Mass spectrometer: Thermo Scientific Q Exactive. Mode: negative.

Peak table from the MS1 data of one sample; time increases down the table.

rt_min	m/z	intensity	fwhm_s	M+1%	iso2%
9.74	149.047	5.9e5	30	-	-
9.76	130.039	7.7e5	3	-	-
9.76	140.962	3.5e5	2	-	-
9.76	130.144	2.9e5	7	-	-
9.77	123.048	2.6e5	56	-	-
9.77	141.071	3.4e5	2	-	-
9.78	234.976	1.1e6	44	-	-
9.78	230.047	5.0e5	24	-	-
9.79	130.040	7.5e5	5	-	-
9.80	140.963	4.2e5	8	-	-
9.81	236.971	4.3e5	41	-	-
9.81	130.135	6.9e5	7	-	-
9.81	141.070	4.1e5	2	-	-
9.84	223.020	5.0e5	56	-	-
9.84	299.006	3.1e5	32	-	-
9.84	115.004	2.1e5	9	-	-
9.84	130.041	6.1e5	1	6	-
9.84	140.965	3.8e5	4	-	-
9.85	130.030	2.1e5	2	-	-
9.86	74.025	2.0e5	31	-	-
9.87	201.026	8.2e5	41	11	15
9.89	130.041	5.1e5	1	-	-
9.91	360.072	6.4e5	9	12	-
9.91	98.967	5.8e5	52	-	-
9.93	174.992	1.6e6	29	4	-
9.93	231.124	5.4e5	7	-	-
9.94	106.041	4.0e5	4	-	-
9.95	322.069	7.2e5	5	9	-
9.95	298.161	2.2e5	6	-	-
9.95	132.982	6.1e5	8	-	-
9.97	201.113	7.9e5	7	-	-
9.97	259.074	5.3e5	6	-	-
9.97	130.135	4.3e5	9	-	-
9.97	199.098	3.2e5	8	-	-
9.97	319.095	2.9e5	8	-	-
9.97	299.092	2.7e5	6	-	-
9.97	90.971	3.8e5	7	-	-
9.97	247.119	3.6e5	6	-	-
9.97	243.124	3.0e5	9	-	-
9.98	221.046	3.7e5	5	-	-
9.98	153.019	5.0e5	5	-	-
9.99	127.077	1.2e6	5	8	-
9.99	187.072	8.0e5	6	-	-
9.99	229.072	7.0e5	6	11	-
9.99	259.082	6.8e5	7	13	-
9.99	243.051	6.3e5	6	12	-
9.99	213.041	6.1e5	8	-	-
9.99	99.045	5.5e5	6	-	-
9.99	229.108	5.5e5	6	-	-
9.99	142.996	4.6e5	56	-	-
9.99	197.009	3.8e5	5	-	-
9.99	116.035	3.6e5	8	-	-
9.99	231.099	3.5e5	6	-	-
9.99	207.030	2.6e5	6	-	-
9.99	271.119	2.6e5	6	-	-
9.99	169.087	2.6e5	9	-	-
9.99	227.093	2.3e5	6	-	-
9.99	273.062	2.2e5	6	-	-
9.99	230.104	2.2e5	6	-	-
9.99	185.046	2.1e5	7	-	-
9.99	171.066	1.5e6	6	9	-
9.99	231.088	1.4e6	6	-	-
9.99	216.099	1.4e6	5	-	-
9.99	217.108	1.4e6	6	10	-
9.99	203.056	1.3e6	6	10	-
9.99	196.062	1.1e6	8	10	-
9.99	201.077	1.0e6	12	-	-
9.99	157.051	1.0e6	12	-	-
9.99	215.093	9.9e5	7	-	-
9.99	189.077	9.1e5	8	9	-
9.99	157.014	6.4e5	5	-	-
9.99	227.056	5.7e5	6	12	-
9.99	221.067	5.6e5	6	10	-
9.99	219.088	5.3e5	6	13	-
9.99	259.119	5.1e5	5	12	-
9.99	243.087	4.9e5	7	-	-
9.99	245.103	4.8e5	7	-	-
9.99	173.057	4.5e5	5	-	-
9.99	245.067	4.4e5	6	-	-
9.99	105.019	4.1e5	7	-	-
9.99	275.078	4.0e5	5	-	-
9.99	197.082	3.8e5	5	-	-
9.99	203.093	3.5e5	6	-	-
9.99	199.969	3.5e5	9	-	-
9.99	271.083	3.5e5	6	-	-
9.99	287.114	3.3e5	6	-	-
9.99	233.103	3.3e5	6	-	-
9.99	290.071	3.0e5	5	-	-
9.99	241.072	2.7e5	6	-	-
9.99	125.024	2.7e5	6	-	-
9.99	306.041	2.6e5	6	-	-
9.99	219.051	2.4e5	7	-	-
9.99	275.114	2.4e5	6	-	-
9.99	155.071	2.1e5	8	-	-
10.00	187.098	1.7e6	5	10	-
10.00	265.083	1.2e6	6	14	-
10.00	215.056	1.1e6	6	11	-
10.00	213.077	6.8e5	6	12	-
10.00	127.040	5.6e5	8	-	-
10.00	257.103	3.9e5	15	16	-
10.00	303.109	3.7e5	5	-	-
10.00	279.095	3.6e5	5	-	-
10.00	247.082	2.8e5	6	-	-
10.00	261.098	2.6e5	6	-	-
10.00	163.061	2.3e5	5	-	-
10.00	187.025	1.7e6	6	-	-
10.00	217.072	1.4e6	8	10	-
10.00	159.030	9.0e5	6	7	-
10.00	304.061	8.9e5	6	-	-
10.00	231.051	4.9e5	10	-	-
10.00	257.067	4.4e5	6	-	-
10.00	235.082	3.1e5	6	-	-
10.00	200.020	2.5e5	5	-	-
10.00	181.014	2.4e5	6	-	-
10.00	289.093	2.3e5	6	-	-
10.01	165.040	1.7e6	12	-	-
10.01	273.098	1.2e6	7	14	-
10.01	199.061	5.3e5	6	-	-
10.01	254.982	4.4e5	6	-	-
10.01	143.035	3.3e5	7	-	-
10.01	196.025	2.6e5	6	-	-
10.01	241.012	3.6e5	5	-	-
10.01	228.088	3.6e5	7	-	-
10.01	320.056	3.2e5	7	-	-
10.01	255.088	2.0e5	7	-	-
10.02	224.024	1.5e6	6	-	-
10.02	217.035	7.7e5	9	-	-
10.02	185.082	3.8e5	8	-	-
10.04	152.986	9.0e5	6	-	-
10.04	362.103	8.9e5	6	-	-
10.04	350.110	2.4e5	7	-	-
10.04	102.056	2.2e5	15	-	-
10.05	72.993	3.7e5	26	-	-
10.05	178.072	3.5e5	9	-	-
10.05	246.047	2.3e5	8	-	-
10.06	115.077	8.5e5	40	-	-
10.06	233.067	2.6e5	15	-	-
10.07	220.029	5.6e5	6	9	-
10.08	140.035	1.6e6	9	-	-
10.08	297.146	3.6e5	9	21	-
10.08	205.072	4.9e5	15	-	-
10.08	360.087	2.9e5	7	-	-
10.09	96.046	1.2e6	9	8	-
10.09	130.039	3.3e5	3	-	-
10.09	94.030	2.2e5	13	-	-
10.09	184.025	1.5e6	9	9	-
10.09	130.134	3.4e5	6	-	-
10.09	145.069	3.0e5	4	-	-
10.10	147.018	2.1e5	8	-	-
10.11	113.061	5.1e5	8	-	-
10.13	166.996	3.4e5	8	-	-
10.14	179.988	3.4e5	3	-	-
10.14	175.025	2.6e5	21	-	-
10.14	102.028	2.1e5	11	-	-
10.15	187.061	9.7e5	22	-	-
10.15	229.992	5.2e5	7	-	-
10.15	118.014	2.6e5	7	-	-
10.16	175.061	1.2e6	13	-	-
10.16	144.959	2.4e5	3	-	-
10.17	71.014	6.4e5	7	-	-
10.17	106.041	3.2e5	1	-	-
10.18	123.963	4.0e5	3	-	-
10.20	179.974	2.3e5	6	-	-
10.21	253.087	7.6e5	11	11	-
10.21	271.004	1.3e6	6	-	-
10.21	249.022	1.0e6	5	6	-
10.21	164.000	2.4e5	7	-	-
10.22	206.011	5.7e5	7	-	-
10.22	79.957	5.4e5	7	-	-
10.22	163.040	5.3e5	7	13	-
10.22	125.007	4.3e5	6	-	-
10.22	130.134	2.5e5	5	-	-
10.23	125.004	2.1e5	5	-	-
10.24	163.040	5.5e5	2	12	-
10.24	327.064	5.1e5	9	-	-
10.24	93.035	3.0e5	19	-	-
10.24	116.031	5.1e5	1	-	-
10.24	276.055	3.0e5	14	-	-
10.24	301.130	2.9e5	21	-	-
10.24	181.966	2.8e5	10	-	-
10.25	116.111	3.8e5	3	-	-
10.25	123.955	2.3e5	3	-	-
10.26	361.141	2.2e5	10	-	-
10.26	123.964	6.0e5	2	-	-
10.26	163.040	5.3e5	5	-	-
10.26	119.050	3.4e5	15	-	-
10.27	208.985	1.6e6	9	-	-
10.27	179.990	6.5e5	5	-	-
10.27	179.973	2.2e5	2	-	-
10.27	356.029	2.5e5	15	-	-
10.28	202.049	7.6e5	24	9	-
10.28	180.144	7.0e5	5	10	-
10.28	262.070	1.5e6	21	-	-
10.28	116.112	6.6e5	3	-	-
10.28	181.064	2.3e5	16	-	-
10.29	302.045	3.1e5	16	13	-
10.32	130.040	2.6e5	7	-	-
10.32	180.142	4.6e5	2	-	-
10.33	383.123	3.8e5	11	-	-
10.33	265.044	3.6e5	13	-	-
